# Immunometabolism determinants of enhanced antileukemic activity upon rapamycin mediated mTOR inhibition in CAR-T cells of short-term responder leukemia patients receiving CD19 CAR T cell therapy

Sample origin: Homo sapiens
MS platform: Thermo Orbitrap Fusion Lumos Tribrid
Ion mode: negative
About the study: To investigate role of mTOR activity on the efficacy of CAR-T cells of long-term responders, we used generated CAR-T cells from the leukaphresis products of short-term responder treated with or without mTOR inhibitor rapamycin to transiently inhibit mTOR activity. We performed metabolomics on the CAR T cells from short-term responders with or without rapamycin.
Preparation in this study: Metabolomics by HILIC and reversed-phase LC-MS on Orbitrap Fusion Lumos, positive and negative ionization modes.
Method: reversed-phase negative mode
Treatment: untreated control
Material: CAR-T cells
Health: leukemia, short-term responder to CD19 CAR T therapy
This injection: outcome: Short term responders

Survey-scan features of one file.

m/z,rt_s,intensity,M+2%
439.8183,72,1.0e5,-
406.0763,72,1.0e5,-
436.8691,72,9.9e4,-
285.8321,72,9.8e4,-
387.8464,72,9.6e4,-
338.8919,72,9.5e4,-
396.8438,72,9.5e4,-
388.9428,72,9.0e4,-
332.8463,72,9.0e4,-
290.8615,72,8.0e4,-
679.8080,72,7.9e4,-
336.0165,72,7.8e4,-
124.9647,72,7.8e4,-
138.9849,72,7.7e4,-
441.8173,72,7.4e4,-
252.9055,73,4.2e5,-
268.9837,73,3.7e5,-
265.8243,73,3.0e5,-
488.8779,73,2.6e5,-
470.7007,73,2.0e5,-
286.8424,73,2.0e5,-
341.7943,73,1.7e5,-
323.8061,73,1.6e5,-
254.9025,73,1.5e5,-
379.8168,73,1.5e5,-
737.7435,73,1.5e5,-
290.9666,73,1.4e5,-
288.8397,73,1.4e5,-
472.6975,73,1.3e5,-
343.7912,73,1.3e5,-
384.8201,73,1.3e5,-
172.8997,73,1.1e5,-
386.8166,73,1.0e5,-
180.0338,73,7.8e4,-
170.9026,74,2.5e5,-
259.8587,74,1.9e5,-
179.8923,74,1.9e5,-
233.0071,74,1.3e5,-
195.8001,74,1.2e5,-
235.8324,74,5.1e5,-
